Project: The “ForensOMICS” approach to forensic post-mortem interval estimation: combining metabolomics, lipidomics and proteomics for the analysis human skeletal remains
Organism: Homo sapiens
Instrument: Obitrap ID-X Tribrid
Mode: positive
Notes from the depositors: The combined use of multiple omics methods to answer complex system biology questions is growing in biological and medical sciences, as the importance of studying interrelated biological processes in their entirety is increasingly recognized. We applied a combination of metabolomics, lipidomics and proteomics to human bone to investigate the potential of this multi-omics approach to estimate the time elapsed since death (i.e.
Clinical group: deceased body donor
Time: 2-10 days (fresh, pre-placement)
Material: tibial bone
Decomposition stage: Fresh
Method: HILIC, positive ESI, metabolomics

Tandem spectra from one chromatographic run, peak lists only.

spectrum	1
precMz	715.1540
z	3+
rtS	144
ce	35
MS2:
• 173.460 / 1000
• 175.096 / 118
• 177.111 / 624
• 199.125 / 99
• 221.138 / 465
• 229.650 / 147
• 243.151 / 154
• 265.164 / 160
• 273.676 / 104
• 274.179 / 110
• 309.190 / 140
• 313.308 / 178
• 357.336 / 111
• 363.789 / 141
• 722.453 / 98
• 903.988 / 103
• 953.646 / 124
• 954.144 / 110
• 954.653 / 130
• 976.160 / 137
• 1322.928 / 108
• 1995.472 / 108
END

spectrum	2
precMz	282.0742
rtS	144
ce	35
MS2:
• 60.974 / 120
• 87.883 / 110
• 134.096 / 192
• 218.112 / 1000
• 242.186 / 145
• 275.097 / 127
• 282.074 / 463
END

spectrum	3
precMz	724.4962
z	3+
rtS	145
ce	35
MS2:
• 173.458 / 699
• 173.468 / 170
• 177.111 / 1000
• 199.124 / 241
• 221.138 / 898
• 243.151 / 200
• 265.164 / 189
• 273.677 / 138
• 309.190 / 189
• 341.341 / 312
• 353.216 / 232
• 355.792 / 230
• 377.806 / 229
• 385.367 / 181
• 724.500 / 267
• 841.525 / 151
• 885.545 / 139
• 945.646 / 221
• 967.662 / 144
• 989.671 / 197
• 1124.822 / 142
• 1212.864 / 142
END

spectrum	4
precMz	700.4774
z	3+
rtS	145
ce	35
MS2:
• 173.458 / 375
• 175.096 / 135
• 177.112 / 1000
• 199.124 / 268
• 207.638 / 142
• 219.122 / 123
• 221.138 / 619
• 229.651 / 313
• 251.664 / 122
• 265.163 / 119
• 295.690 / 120
• 309.190 / 125
• 313.309 / 346
• 353.216 / 181
• 357.336 / 256
• 676.313 / 125
• 683.532 / 194
• 700.482 / 181
• 866.097 / 122
• 910.122 / 148
• 916.568 / 126
• 1140.805 / 147
END

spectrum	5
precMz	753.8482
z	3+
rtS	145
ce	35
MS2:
• 173.456 / 645
• 173.465 / 1000
• 175.096 / 157
• 177.111 / 965
• 199.124 / 192
• 221.138 / 802
• 243.151 / 173
• 251.664 / 266
• 265.164 / 212
• 283.174 / 185
• 309.190 / 274
• 341.341 / 384
• 353.216 / 209
• 385.368 / 235
• 441.269 / 159
• 753.846 / 699
• 877.028 / 251
• 885.546 / 188
• 968.159 / 167
• 989.671 / 202
• 1055.713 / 175
• 1212.869 / 198
END

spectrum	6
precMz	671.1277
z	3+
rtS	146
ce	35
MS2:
• 173.458 / 177
• 175.096 / 142
• 177.111 / 1000
• 221.138 / 599
• 229.651 / 140
• 243.151 / 177
• 265.164 / 159
• 285.513 / 113
• 313.309 / 141
• 353.216 / 189
• 407.815 / 131
• 665.785 / 135
• 767.459 / 143
• 820.017 / 142
• 865.597 / 112
• 872.540 / 127
• 872.910 / 121
• 887.606 / 212
• 888.105 / 152
• 1140.800 / 136
• 1164.890 / 111
• 1166.907 / 116
END

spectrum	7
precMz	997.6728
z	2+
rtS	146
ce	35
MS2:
• 158.430 / 83
• 159.708 / 84
• 173.462 / 1000
• 177.111 / 138
• 185.591 / 94
• 221.138 / 147
• 285.099 / 120
• 299.103 / 123
• 303.418 / 94
• 400.273 / 99
• 409.856 / 93
• 416.100 / 107
• 453.535 / 93
• 502.059 / 110
• 938.465 / 118
• 961.437 / 113
• 989.162 / 122
• 1237.583 / 127
• 1917.228 / 230
END

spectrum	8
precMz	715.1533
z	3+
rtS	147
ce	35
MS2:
• 173.457 / 651
• 173.466 / 472
• 175.096 / 114
• 177.112 / 1000
• 199.125 / 123
• 221.138 / 523
• 229.651 / 189
• 243.151 / 202
• 251.664 / 165
• 265.164 / 268
• 273.676 / 110
• 313.309 / 254
• 319.763 / 115
• 353.215 / 157
• 357.336 / 131
• 397.243 / 110
• 709.813 / 178
• 819.505 / 122
• 910.121 / 119
• 997.668 / 179
• 1048.652 / 118
• 1184.840 / 156
END

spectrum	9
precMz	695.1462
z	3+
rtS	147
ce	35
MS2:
• 173.458 / 1000
• 173.467 / 165
• 177.112 / 403
• 183.727 / 77
• 221.138 / 184
• 243.151 / 103
• 256.262 / 93
• 264.902 / 86
• 295.691 / 116
• 300.036 / 85
• 332.970 / 95
• 341.338 / 83
• 382.798 / 79
• 431.994 / 114
• 479.202 / 102
• 617.502 / 90
• 721.587 / 93
• 811.500 / 126
• 968.160 / 106
• 1912.512 / 107
• 1917.308 / 149
• 1955.605 / 91
END

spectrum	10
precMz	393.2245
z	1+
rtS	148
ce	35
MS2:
• 179.841 / 57
• 324.001 / 60
• 343.898 / 63
• 375.214 / 191
• 393.225 / 1000
END

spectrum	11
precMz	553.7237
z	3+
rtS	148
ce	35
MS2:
• 139.496 / 254
• 147.343 / 252
• 147.353 / 557
• 147.360 / 591
• 147.370 / 471
• 147.379 / 433
• 149.429 / 237
• 158.866 / 238
• 173.461 / 621
• 177.111 / 1000
• 187.307 / 273
• 221.138 / 347
• 355.069 / 958
• 357.334 / 413
• 371.102 / 450
• 469.940 / 295
• 536.463 / 304
END

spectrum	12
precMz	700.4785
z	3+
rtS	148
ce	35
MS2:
• 173.461 / 1000
• 177.111 / 505
• 191.193 / 72
• 199.125 / 157
• 204.380 / 68
• 207.637 / 94
• 215.727 / 71
• 221.138 / 225
• 313.309 / 171
• 353.217 / 82
• 394.060 / 83
• 467.448 / 77
• 568.689 / 77
• 683.527 / 219
• 736.167 / 83
• 742.025 / 98
• 747.267 / 99
• 909.611 / 101
• 954.154 / 74
• 1183.507 / 114
• 1202.181 / 83
• 1619.048 / 90
END

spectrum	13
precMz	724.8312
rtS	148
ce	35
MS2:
• 85.101 / 115
• 87.044 / 223
• 89.060 / 1000
• 98.957 / 44
• 102.068 / 60
• 117.091 / 61
• 133.086 / 608
• 159.104 / 48
• 175.097 / 50
• 177.113 / 279
• 185.106 / 47
• 194.854 / 63
• 221.140 / 64
• 265.165 / 47
• 294.105 / 42
• 456.175 / 40
• 494.890 / 49
• 648.404 / 47
END

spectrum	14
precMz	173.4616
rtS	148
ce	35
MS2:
• 57.969 / 375
• 59.482 / 397
• 65.229 / 356
• 81.319 / 448
• 82.848 / 469
• 84.636 / 437
• 128.070 / 1000
• 147.341 / 534
• 147.352 / 705
• 147.362 / 934
• 147.372 / 567
• 147.381 / 463
• 153.659 / 482
• 163.756 / 410
• 166.303 / 434
• 173.460 / 858
END

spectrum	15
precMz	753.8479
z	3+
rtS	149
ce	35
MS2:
• 172.750 / 99
• 173.456 / 584
• 173.465 / 1000
• 175.145 / 108
• 177.111 / 150
• 182.277 / 105
• 186.822 / 94
• 317.001 / 139
• 753.854 / 163
• 912.811 / 144
• 1721.888 / 144
• 1917.182 / 172
END

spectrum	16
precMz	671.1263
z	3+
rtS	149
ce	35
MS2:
• 167.331 / 239
• 173.456 / 396
• 173.465 / 1000
• 177.112 / 429
• 178.549 / 241
• 184.247 / 254
• 186.210 / 218
• 193.959 / 247
• 199.125 / 310
• 201.600 / 229
• 244.353 / 205
• 512.732 / 284
• 1183.622 / 266
• 1256.679 / 262
END

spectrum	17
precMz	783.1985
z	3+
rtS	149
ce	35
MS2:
• 173.457 / 1000
• 173.466 / 579
• 177.111 / 461
• 179.036 / 97
• 197.590 / 128
• 200.606 / 97
• 221.138 / 245
• 257.067 / 112
• 337.597 / 124
• 341.339 / 146
• 372.775 / 118
• 397.438 / 132
• 479.993 / 122
• 501.152 / 131
• 505.031 / 115
• 542.349 / 122
• 548.192 / 112
• 1048.635 / 142
• 1131.751 / 138
• 1646.895 / 150
• 1917.187 / 176
• 1917.475 / 204
END

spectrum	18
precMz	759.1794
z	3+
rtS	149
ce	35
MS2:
• 173.456 / 919
• 173.466 / 1000
• 177.112 / 492
• 181.368 / 139
• 221.137 / 339
• 289.854 / 156
• 293.531 / 164
• 313.309 / 193
• 330.083 / 154
• 349.854 / 183
• 370.643 / 165
• 468.116 / 166
• 489.456 / 168
• 554.851 / 171
• 655.369 / 183
• 727.437 / 183
• 976.154 / 260
• 980.761 / 230
• 1185.811 / 174
• 1235.430 / 183
• 1435.199 / 179
END

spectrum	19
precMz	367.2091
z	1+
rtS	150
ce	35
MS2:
• 63.423 / 33
• 70.065 / 37
• 72.424 / 37
• 73.853 / 37
• 115.174 / 37
• 173.462 / 137
• 178.421 / 37
• 331.190 / 51
• 367.209 / 1000
END

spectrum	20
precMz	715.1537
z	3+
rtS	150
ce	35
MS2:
• 156.898 / 283
• 159.248 / 296
• 173.463 / 571
• 177.112 / 1000
• 204.588 / 411
• 212.200 / 383
• 221.138 / 588
• 260.133 / 428
• 281.076 / 384
• 331.299 / 405
• 552.078 / 422
• 721.218 / 471
• 772.925 / 474
• 899.541 / 484
• 996.255 / 451
• 1027.088 / 529
• 1151.738 / 426
• 1665.435 / 527
• 1888.567 / 481
END

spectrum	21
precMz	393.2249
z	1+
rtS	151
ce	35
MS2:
• 68.114 / 47
• 70.768 / 50
• 75.636 / 49
• 80.735 / 51
• 118.191 / 46
• 151.007 / 55
• 173.460 / 368
• 235.527 / 50
• 269.545 / 52
• 375.214 / 147
• 393.224 / 1000
END

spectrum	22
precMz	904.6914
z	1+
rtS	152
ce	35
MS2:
• 94.956 / 412
• 98.953 / 441
• 116.057 / 499
• 133.086 / 594
• 145.938 / 648
• 175.118 / 621
• 207.186 / 684
• 221.970 / 729
• 242.831 / 781
• 246.179 / 787
• 528.855 / 780
• 568.195 / 793
• 636.108 / 740
• 888.667 / 1000
END

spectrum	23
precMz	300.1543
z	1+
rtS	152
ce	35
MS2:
• 57.057 / 874
• 68.031 / 824
• 152.057 / 936
• 195.214 / 885
• 240.231 / 1000
END

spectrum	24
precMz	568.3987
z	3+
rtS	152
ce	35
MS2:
• 147.343 / 536
• 147.352 / 661
• 147.361 / 841
• 147.370 / 688
• 173.463 / 837
• 173.553 / 366
• 175.096 / 442
• 177.112 / 880
• 180.952 / 380
• 215.077 / 386
• 220.509 / 428
• 221.138 / 930
• 315.103 / 458
• 327.200 / 568
• 347.337 / 394
• 382.269 / 660
• 446.791 / 456
• 501.492 / 481
• 551.452 / 1000
• 1174.849 / 538
• 1474.765 / 547
• 1538.893 / 562
END

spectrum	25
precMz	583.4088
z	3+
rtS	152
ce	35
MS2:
• 173.463 / 1000
• 177.111 / 240
• 202.646 / 102
• 204.055 / 102
• 244.271 / 102
• 246.566 / 108
• 334.745 / 112
• 570.199 / 115
• 667.543 / 120
• 821.127 / 118
• 891.937 / 141
• 1299.361 / 131
• 1421.221 / 132
• 1619.128 / 121
• 1735.774 / 127
END

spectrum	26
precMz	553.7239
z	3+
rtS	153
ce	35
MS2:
• 173.459 / 1000
• 177.112 / 145
• 184.721 / 112
• 221.138 / 185
• 223.063 / 122
• 229.154 / 331
• 271.291 / 111
• 284.010 / 111
• 299.060 / 143
• 310.829 / 133
• 314.602 / 105
• 326.209 / 128
• 344.403 / 112
• 355.069 / 250
• 371.101 / 352
• 479.768 / 119
• 548.536 / 116
• 721.210 / 136
• 726.242 / 123
• 740.107 / 117
• 877.231 / 125
• 1404.224 / 137
END

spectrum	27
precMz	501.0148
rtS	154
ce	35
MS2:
• 95.858 / 608
• 116.052 / 1000
• 147.161 / 593
• 164.863 / 590
• 219.061 / 576
• 378.343 / 710
• 403.426 / 711
• 484.542 / 779
END

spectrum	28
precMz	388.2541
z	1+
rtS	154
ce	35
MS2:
• 81.070 / 734
• 83.049 / 833
• 93.070 / 1000
• 96.896 / 745
• 113.843 / 770
• 126.021 / 883
• 134.837 / 731
• 194.215 / 867
• 212.049 / 714
• 214.800 / 849
• 223.144 / 803
• 224.051 / 714
• 224.829 / 847
• 302.783 / 866
• 321.033 / 1000
END

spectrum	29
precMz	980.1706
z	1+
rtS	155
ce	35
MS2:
• 116.052 / 27
• 496.020 / 1000
END

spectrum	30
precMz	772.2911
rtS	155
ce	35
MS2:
• 88.021 / 30
• 116.052 / 429
• 161.110 / 435
• 243.082 / 1000
• 288.140 / 31
END

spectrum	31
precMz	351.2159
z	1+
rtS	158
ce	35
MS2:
• 70.065 / 686
• 79.054 / 699
• 81.033 / 473
• 83.060 / 543
• 91.054 / 411
• 93.069 / 430
• 98.060 / 1000
• 105.069 / 637
• 107.049 / 450
• 107.085 / 487
• 109.064 / 458
• 120.080 / 581
• 121.064 / 724
• 126.055 / 491
• 131.085 / 401
• 203.142 / 734
• 207.073 / 413
• 219.174 / 428
• 220.177 / 897
• 225.241 / 433
• 315.195 / 410
• 333.206 / 494
END

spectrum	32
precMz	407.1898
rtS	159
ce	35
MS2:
• 110.943 / 193
• 127.016 / 243
• 135.075 / 254
• 192.908 / 206
• 193.033 / 203
• 203.182 / 204
• 407.192 / 1000
END

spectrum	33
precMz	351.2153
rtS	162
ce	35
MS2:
• 70.065 / 1000
• 86.888 / 641
• 208.115 / 608
• 229.071 / 635
• 242.902 / 604
• 289.833 / 679
END

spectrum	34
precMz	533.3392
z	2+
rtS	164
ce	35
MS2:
• 131.070 / 85
• 133.085 / 1000
• 147.373 / 63
• 177.112 / 603
• 199.125 / 247
• 207.638 / 61
• 221.138 / 380
• 243.151 / 125
• 251.664 / 66
• 265.164 / 68
• 278.147 / 82
• 283.174 / 63
• 309.190 / 68
• 353.217 / 73
• 516.313 / 69
• 524.827 / 91
• 679.411 / 65
• 723.433 / 71
• 767.459 / 78
• 784.486 / 123
• 811.488 / 86
• 872.539 / 63
END

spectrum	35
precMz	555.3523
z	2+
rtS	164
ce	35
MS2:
• 131.070 / 67
• 133.085 / 1000
• 134.089 / 81
• 144.991 / 67
• 163.695 / 81
• 173.455 / 159
• 173.464 / 363
• 177.111 / 468
• 199.124 / 107
• 200.039 / 94
• 221.138 / 338
• 251.664 / 89
• 265.162 / 106
• 309.190 / 119
• 325.077 / 87
• 418.809 / 96
• 488.681 / 93
• 527.727 / 96
• 682.570 / 91
• 723.439 / 159
• 847.150 / 116
• 916.571 / 104
END

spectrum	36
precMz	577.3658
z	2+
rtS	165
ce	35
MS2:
• 117.090 / 120
• 131.070 / 92
• 133.085 / 1000
• 134.089 / 161
• 173.461 / 983
• 175.096 / 128
• 177.111 / 422
• 178.115 / 98
• 199.626 / 87
• 221.138 / 372
• 222.141 / 89
• 234.954 / 86
• 243.150 / 89
• 317.702 / 101
• 414.514 / 91
• 569.349 / 133
• 724.436 / 102
• 829.516 / 127
• 873.541 / 130
• 900.555 / 88
• 917.565 / 104
• 1104.535 / 83
END

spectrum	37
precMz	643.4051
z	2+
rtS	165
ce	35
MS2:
• 117.090 / 83
• 133.085 / 1000
• 175.096 / 74
• 177.111 / 562
• 199.124 / 133
• 221.137 / 306
• 243.150 / 129
• 265.164 / 113
• 283.174 / 64
• 309.190 / 92
• 353.217 / 67
• 397.243 / 61
• 634.890 / 115
• 635.391 / 92
• 872.542 / 71
• 916.564 / 82
• 943.562 / 64
• 960.594 / 85
• 1004.618 / 90
• 1005.618 / 71
• 1048.640 / 64
• 1049.643 / 62
END

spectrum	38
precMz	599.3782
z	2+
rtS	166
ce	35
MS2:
• 133.085 / 1000
• 134.089 / 139
• 147.341 / 198
• 147.350 / 244
• 147.360 / 240
• 147.370 / 222
• 173.462 / 386
• 177.112 / 398
• 194.083 / 131
• 204.080 / 160
• 215.731 / 152
• 218.031 / 144
• 220.962 / 146
• 221.138 / 312
• 258.718 / 157
• 530.926 / 161
• 555.425 / 187
• 562.378 / 154
• 652.205 / 157
• 792.530 / 159
• 1085.395 / 180
• 1106.849 / 170
END

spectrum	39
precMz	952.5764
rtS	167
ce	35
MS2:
• 131.129 / 596
• 133.085 / 858
• 160.984 / 774
• 172.814 / 814
• 178.035 / 815
• 197.877 / 945
• 216.050 / 896
• 216.236 / 832
• 225.128 / 796
• 237.900 / 797
• 387.669 / 876
• 517.213 / 1000
• 568.785 / 960
END

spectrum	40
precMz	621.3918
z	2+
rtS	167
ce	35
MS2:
• 124.080 / 63
• 133.085 / 1000
• 134.090 / 71
• 138.535 / 79
• 153.415 / 74
• 162.117 / 86
• 173.462 / 328
• 175.097 / 86
• 177.112 / 478
• 208.763 / 81
• 221.137 / 362
• 301.960 / 89
• 353.217 / 120
• 435.795 / 84
• 613.379 / 88
• 681.113 / 98
• 781.028 / 96
• 961.106 / 98
• 961.593 / 113
• 1055.430 / 100
END

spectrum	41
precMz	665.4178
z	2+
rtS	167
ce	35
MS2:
• 133.085 / 578
• 142.091 / 72
• 149.195 / 68
• 154.021 / 74
• 170.434 / 75
• 173.460 / 1000
• 177.112 / 255
• 180.904 / 70
• 203.637 / 80
• 219.291 / 73
• 221.138 / 231
• 243.151 / 125
• 251.664 / 90
• 390.818 / 91
• 500.835 / 82
• 510.559 / 77
• 656.903 / 133
• 660.363 / 82
• 699.071 / 86
• 916.569 / 111
• 960.592 / 116
• 961.599 / 89
END

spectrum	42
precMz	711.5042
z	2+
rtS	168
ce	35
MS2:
• 124.080 / 134
• 133.085 / 1000
• 147.305 / 170
• 147.341 / 239
• 147.350 / 250
• 147.359 / 334
• 147.369 / 286
• 147.378 / 267
• 147.895 / 151
• 159.351 / 198
• 161.220 / 164
• 170.228 / 163
• 173.458 / 200
• 173.465 / 169
• 177.111 / 385
• 447.467 / 191
• 685.651 / 215
• 699.415 / 234
• 916.951 / 206
• 968.395 / 215
END

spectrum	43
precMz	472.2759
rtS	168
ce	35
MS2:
• 70.065 / 331
• 86.096 / 1000
• 140.070 / 720
• 211.144 / 280
• 239.138 / 376
• 284.159 / 429
END

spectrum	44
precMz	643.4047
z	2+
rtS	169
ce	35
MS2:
• 133.085 / 1000
• 155.099 / 66
• 173.460 / 639
• 175.096 / 89
• 177.111 / 351
• 199.124 / 118
• 207.638 / 66
• 221.138 / 300
• 225.807 / 59
• 229.651 / 100
• 247.813 / 71
• 353.216 / 92
• 380.859 / 84
• 399.923 / 57
• 463.581 / 59
• 579.196 / 65
• 756.668 / 68
• 943.565 / 64
• 960.591 / 95
• 989.383 / 63
• 1048.634 / 74
• 1235.197 / 78
END

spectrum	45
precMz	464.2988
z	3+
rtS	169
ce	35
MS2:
• 124.080 / 93
• 133.085 / 1000
• 134.089 / 80
• 146.093 / 74
• 147.341 / 70
• 147.361 / 84
• 147.371 / 69
• 173.457 / 91
• 173.465 / 95
• 177.104 / 64
• 177.112 / 484
• 195.122 / 64
• 199.125 / 232
• 221.138 / 389
• 243.150 / 70
• 265.164 / 67
• 397.243 / 85
• 447.405 / 230
• 547.328 / 82
• 591.354 / 98
• 679.407 / 86
• 1177.783 / 64
END

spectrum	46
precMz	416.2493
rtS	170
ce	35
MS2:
• 72.080 / 1000
• 75.011 / 293
• 89.059 / 403
• 104.070 / 390
• 133.086 / 318
• 199.002 / 385
• 294.935 / 305
• 355.991 / 348
• 409.249 / 389
END

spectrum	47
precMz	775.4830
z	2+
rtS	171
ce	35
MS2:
• 131.070 / 81
• 133.085 / 1000
• 134.089 / 72
• 155.098 / 70
• 173.459 / 100
• 175.096 / 95
• 177.111 / 429
• 199.125 / 199
• 207.638 / 79
• 221.138 / 228
• 243.150 / 96
• 309.189 / 82
• 353.217 / 69
• 397.242 / 68
• 767.470 / 141
• 775.486 / 153
• 1092.666 / 67
• 1136.695 / 80
• 1181.721 / 61
• 1224.752 / 71
• 1225.745 / 66
• 1268.772 / 69
END

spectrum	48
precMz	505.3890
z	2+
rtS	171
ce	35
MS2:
• 120.080 / 185
• 133.085 / 870
• 173.464 / 1000
• 177.111 / 390
• 193.622 / 111
• 199.124 / 178
• 221.137 / 271
• 228.285 / 112
• 232.334 / 115
• 253.677 / 123
• 362.222 / 229
• 362.722 / 181
• 462.080 / 137
• 503.306 / 279
• 590.602 / 153
• 591.355 / 192
• 597.403 / 160
• 631.570 / 146
• 652.409 / 155
• 816.639 / 152
• 955.322 / 137
• 974.977 / 152
END

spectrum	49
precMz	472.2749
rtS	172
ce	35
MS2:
• 72.080 / 919
• 74.007 / 495
• 78.079 / 458
• 86.096 / 1000
• 227.138 / 486
• 228.140 / 478
• 232.903 / 501
• 285.163 / 971
• 314.063 / 485
• 382.375 / 490
• 439.411 / 547
• 443.164 / 516
END

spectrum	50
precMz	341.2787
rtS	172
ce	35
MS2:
• 63.010 / 291
• 65.003 / 293
• 70.065 / 507
• 86.060 / 1000
• 99.036 / 313
• 101.034 / 440
• 145.097 / 494
• 280.282 / 379
• 328.169 / 336
• 331.080 / 316
• 341.281 / 569
END

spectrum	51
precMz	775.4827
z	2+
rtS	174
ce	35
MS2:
• 131.070 / 96
• 133.085 / 1000
• 134.089 / 71
• 173.457 / 463
• 173.467 / 210
• 175.096 / 97
• 177.112 / 454
• 199.125 / 96
• 207.638 / 73
• 221.138 / 312
• 265.163 / 73
• 353.216 / 125
• 397.243 / 74
• 767.469 / 141
• 775.483 / 100
• 987.601 / 65
• 1048.641 / 65
• 1049.654 / 66
• 1180.729 / 67
• 1224.743 / 86
• 1268.776 / 88
• 1312.783 / 67
END

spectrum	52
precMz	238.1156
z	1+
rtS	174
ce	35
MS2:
• 72.897 / 64
• 111.151 / 55
• 126.048 / 64
• 127.842 / 61
• 238.115 / 1000
END

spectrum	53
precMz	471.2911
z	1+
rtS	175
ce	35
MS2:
• 72.080 / 1000
• 161.995 / 151
• 162.151 / 157
• 168.016 / 159
• 183.192 / 179
• 227.138 / 469
• 284.160 / 754
• 289.690 / 159
END

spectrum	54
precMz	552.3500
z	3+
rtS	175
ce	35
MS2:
• 147.343 / 480
• 147.353 / 460
• 147.360 / 520
• 147.379 / 291
• 173.458 / 526
• 177.111 / 1000
• 178.493 / 297
• 199.125 / 708
• 221.138 / 798
• 243.151 / 407
• 281.915 / 295
• 353.216 / 330
• 365.113 / 292
• 367.859 / 304
• 535.453 / 348
• 622.507 / 308
• 655.865 / 368
• 791.539 / 285
• 960.685 / 326
• 1036.547 / 299
• 1156.195 / 320
• 1402.699 / 334
END

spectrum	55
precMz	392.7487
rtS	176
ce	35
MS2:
• 70.065 / 428
• 79.996 / 387
• 89.059 / 1000
• 95.003 / 424
• 172.833 / 381
• 195.821 / 375
END

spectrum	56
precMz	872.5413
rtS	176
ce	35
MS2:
• 122.155 / 583
• 123.838 / 748
• 124.984 / 580
• 133.085 / 773
• 170.832 / 679
• 215.241 / 796
• 318.840 / 1000
• 324.326 / 860
• 401.755 / 852
• 414.904 / 819
• 467.936 / 893
• 827.818 / 968
END

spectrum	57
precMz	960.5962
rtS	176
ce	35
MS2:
• 96.894 / 158
• 97.063 / 170
• 97.067 / 192
• 116.040 / 197
• 172.059 / 253
• 206.226 / 258
• 337.273 / 748
• 339.289 / 1000
• 362.232 / 287
• 402.915 / 313
• 601.517 / 923
• 619.523 / 550
• 649.760 / 311
END

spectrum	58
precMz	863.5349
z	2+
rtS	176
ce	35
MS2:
• 173.464 / 312
• 175.096 / 121
• 177.111 / 1000
• 199.124 / 125
• 221.138 / 636
• 229.651 / 186
• 238.852 / 121
• 243.150 / 120
• 251.664 / 188
• 309.190 / 195
• 353.215 / 193
• 397.244 / 172
• 863.539 / 260
• 881.808 / 154
• 920.183 / 131
• 1181.721 / 146
• 1225.753 / 206
• 1401.866 / 144
• 1409.053 / 144
• 1445.887 / 136
• 1488.884 / 141
• 1669.964 / 200
END

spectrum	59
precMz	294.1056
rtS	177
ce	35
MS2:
• 66.929 / 554
• 67.940 / 546
• 82.882 / 843
• 86.877 / 631
• 88.026 / 622
• 120.080 / 1000
• 217.755 / 558
• 280.723 / 588
END

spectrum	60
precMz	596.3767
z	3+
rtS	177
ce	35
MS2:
• 155.098 / 133
• 173.464 / 705
• 175.096 / 98
• 177.111 / 1000
• 199.124 / 285
• 199.626 / 141
• 221.137 / 773
• 221.639 / 243
• 243.151 / 212
• 265.163 / 177
• 278.413 / 94
• 286.183 / 99
• 292.384 / 106
• 309.189 / 144
• 353.217 / 104
• 371.226 / 94
• 397.243 / 97
• 579.481 / 128
• 580.483 / 111
• 776.490 / 99
• 797.998 / 96
• 917.566 / 99
END
